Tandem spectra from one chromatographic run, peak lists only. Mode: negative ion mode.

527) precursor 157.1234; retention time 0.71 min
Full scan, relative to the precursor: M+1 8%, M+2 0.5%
59.015 <66.65>
79.957 <100.00>
80.966 <33.33>
93.039 <66.65>
157.122 <100.00>

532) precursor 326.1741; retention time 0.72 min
61.986 <12.04>
112.990 <12.04>
131.033 <12.04>
169.999 <12.04>
176.063 <12.04>
176.071 <24.08>
183.006 <12.04>
184.017 <24.08>
184.023 <12.04>
256.233 <100.00>

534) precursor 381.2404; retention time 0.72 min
59.012 <17.29>
61.985 <34.57>
75.009 <17.29>
79.952 <17.29>
96.957 <34.57>
96.965 <34.57>
106.981 <17.29>
283.269 <51.86>
319.213 <17.29>
326.174 <17.29>
326.195 <17.29>
362.234 <100.00>
362.244 <51.86>
381.242 <34.57>

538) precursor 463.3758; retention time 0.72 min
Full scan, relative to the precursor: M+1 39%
59.014 <21.07>
61.986 <7.03>
89.023 <7.03>
129.055 <21.07>
152.996 <14.05>
154.811 <7.03>
157.126 <100.00>
158.119 <7.03>
185.149 <7.03>
255.206 <7.03>
255.226 <60.35>
283.257 <52.00>
403.256 <7.03>
435.275 <7.03>

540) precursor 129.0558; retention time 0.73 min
84.949 <100.00>

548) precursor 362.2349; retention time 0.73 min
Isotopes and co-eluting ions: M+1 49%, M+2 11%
61.988 <5.45>
79.955 <5.45>
79.964 <5.45>
80.963 <5.45>
106.974 <5.45>
124.018 <5.45>
180.029 <5.45>
255.226 <5.45>
302.172 <10.89>
339.183 <5.45>
339.202 <5.45>
360.205 <10.89>
360.223 <21.79>
362.232 <100.00>

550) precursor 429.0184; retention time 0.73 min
100.934 <10.21>
129.053 <13.60>
156.999 <6.80>
255.235 <6.80>
271.080 <10.21>
353.051 <6.80>
371.059 <100.00>
372.056 <6.80>
375.027 <17.00>
393.237 <6.80>

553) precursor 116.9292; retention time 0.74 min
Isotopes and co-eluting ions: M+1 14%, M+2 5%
99.927 <100.00>
116.928 <6.09>

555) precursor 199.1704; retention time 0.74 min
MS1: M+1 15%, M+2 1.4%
61.989 <22.40>
68.998 <11.20>
79.962 <100.00>
80.965 <11.20>
81.954 <11.20>
85.032 <22.40>
96.949 <11.20>
99.922 <11.20>
99.927 <22.40>
103.976 <11.20>
116.927 <33.59>
135.045 <22.40>
136.857 <11.20>
181.162 <11.20>

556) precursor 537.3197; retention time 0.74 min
157.126 <32.74>
351.263 <16.66>
371.045 <8.33>
392.277 <16.66>
393.282 <8.33>
436.235 <12.50>
436.258 <8.33>
437.266 <29.47>
437.295 <8.33>
449.345 <100.00>
450.343 <16.66>
480.240 <12.50>
493.328 <77.69>
494.340 <8.33>

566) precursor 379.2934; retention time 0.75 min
93.035 <9.23>
96.963 <13.84>
157.122 <9.23>
195.046 <18.46>
255.230 <9.23>
270.060 <9.23>
273.096 <18.46>
283.269 <48.90>
297.246 <9.23>
325.041 <9.23>
333.280 <13.84>
353.056 <100.00>
353.209 <13.84>
379.294 <13.84>

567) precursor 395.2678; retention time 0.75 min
59.012 <20.00>
61.987 <20.00>
89.022 <20.00>
96.956 <20.00>
157.120 <60.01>
277.175 <20.00>
277.184 <20.00>
283.264 <100.00>
283.279 <60.01>
310.170 <20.00>
311.143 <20.00>
353.050 <60.01>
361.277 <60.01>
377.032 <39.99>

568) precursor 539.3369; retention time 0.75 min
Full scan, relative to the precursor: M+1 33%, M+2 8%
293.171 <100.00>
482.262 <4.63>

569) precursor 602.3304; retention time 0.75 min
61.988 <68.46>
237.114 <5.73>
249.181 <5.73>
277.177 <5.73>
293.176 <100.00>
294.168 <5.73>
482.258 <5.73>
539.329 <8.59>

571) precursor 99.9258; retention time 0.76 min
41.998 <100.00>
82.955 <9.79>

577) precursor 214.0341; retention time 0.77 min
61.990 <100.00>
68.997 <4.87>
96.957 <4.87>
116.053 <4.87>
129.053 <4.87>
134.005 <4.87>

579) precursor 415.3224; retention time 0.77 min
59.015 <2.30>
61.987 <3.45>
74.007 <2.30>
137.024 <2.30>
157.124 <5.76>
171.102 <2.30>
255.237 <2.30>
263.016 <2.30>
283.260 <4.61>
343.227 <3.45>
343.264 <2.30>
352.043 <4.61>
352.053 <2.30>
415.317 <100.00>

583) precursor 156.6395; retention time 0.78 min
41.999 <39.99>
59.014 <100.00>
79.958 <39.99>
79.966 <20.00>
139.116 <20.00>

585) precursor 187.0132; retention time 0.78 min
41.999 <33.33>
43.019 <33.33>
79.953 <33.33>
81.954 <33.33>
96.960 <33.33>
107.048 <100.00>
115.019 <33.33>
125.092 <33.33>
137.937 <33.33>
159.048 <33.33>

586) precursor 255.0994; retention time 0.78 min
59.011 <20.01>
75.010 <40.01>
157.121 <100.00>
158.128 <20.01>
171.093 <20.01>
237.231 <59.99>

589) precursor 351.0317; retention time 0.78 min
79.957 <4.35>
96.959 <4.35>
157.121 <100.00>
171.139 <4.35>
211.037 <4.35>
221.162 <4.35>
255.231 <58.11>
287.052 <6.53>
287.061 <4.35>
287.071 <8.71>
305.258 <4.35>
337.165 <4.35>
337.212 <4.35>
351.029 <74.85>

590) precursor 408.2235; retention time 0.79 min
61.987 <20.00>
110.983 <20.00>
114.933 <20.00>
124.000 <20.00>
129.058 <60.01>
130.062 <79.98>
146.962 <20.00>
221.151 <20.00>
255.231 <79.98>
255.249 <20.00>
271.073 <20.00>
287.064 <20.00>
351.031 <100.00>
351.231 <39.99>

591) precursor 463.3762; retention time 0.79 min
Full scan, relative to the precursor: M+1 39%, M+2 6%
59.017 <5.15>
129.050 <5.15>
152.984 <5.15>
157.121 <39.94>
158.121 <5.15>
185.147 <5.15>
255.237 <10.30>
281.249 <10.30>
282.251 <5.15>
283.267 <100.00>
284.268 <15.44>
311.156 <5.15>
351.036 <10.30>
408.218 <10.30>

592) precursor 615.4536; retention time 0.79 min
129.051 <8.72>
157.121 <34.86>
255.233 <17.43>
256.233 <17.43>
283.269 <100.00>
293.174 <8.72>
337.230 <34.86>
435.323 <17.43>
435.343 <34.86>
463.081 <8.72>
463.350 <8.72>
463.374 <26.15>

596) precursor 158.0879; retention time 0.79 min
128.049 <69.29>
129.056 <24.96>
130.069 <100.00>

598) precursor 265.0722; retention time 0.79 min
61.990 <18.98>
68.992 <8.89>
68.999 <5.93>
79.959 <14.82>
80.964 <11.85>
96.957 <100.00>
112.986 <8.89>
116.071 <11.85>
129.055 <11.85>
180.034 <8.89>
265.075 <8.89>

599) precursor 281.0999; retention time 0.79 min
41.998 <6.37>
61.991 <19.12>
68.991 <6.37>
79.950 <12.74>
80.966 <6.37>
96.957 <19.12>
129.055 <100.00>
150.025 <6.37>
150.037 <6.37>
151.035 <12.74>
180.030 <12.74>
199.169 <6.37>
241.074 <6.37>
265.146 <12.74>

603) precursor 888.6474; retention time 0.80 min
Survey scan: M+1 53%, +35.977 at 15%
129.051 <100.00>
130.059 <7.39>
157.126 <7.39>
180.030 <7.39>
187.012 <7.39>
281.241 <7.39>
360.220 <14.78>
716.456 <7.39>
716.505 <57.03>
717.540 <7.39>
744.512 <7.39>
744.551 <7.39>
744.570 <7.39>

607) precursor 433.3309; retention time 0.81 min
59.014 <13.21>
61.988 <13.21>
96.959 <9.91>
129.055 <16.50>
146.964 <9.91>
157.120 <20.75>
253.223 <9.91>
281.093 <6.60>
351.028 <6.60>
371.327 <6.60>
374.240 <27.59>
375.029 <9.91>
415.314 <100.00>
433.325 <56.84>

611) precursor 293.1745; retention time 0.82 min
96.959 <10.30>
192.110 <8.90>
220.145 <62.30>
221.155 <100.00>
236.102 <46.56>
293.178 <5.07>

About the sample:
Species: Homo sapiens
MS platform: ABI Sciex 6600 TripleTOF
Study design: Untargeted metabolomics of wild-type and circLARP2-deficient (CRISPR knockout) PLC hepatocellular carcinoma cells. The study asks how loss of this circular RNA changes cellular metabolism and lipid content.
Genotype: wild type
Material: Cultured cells
Strain: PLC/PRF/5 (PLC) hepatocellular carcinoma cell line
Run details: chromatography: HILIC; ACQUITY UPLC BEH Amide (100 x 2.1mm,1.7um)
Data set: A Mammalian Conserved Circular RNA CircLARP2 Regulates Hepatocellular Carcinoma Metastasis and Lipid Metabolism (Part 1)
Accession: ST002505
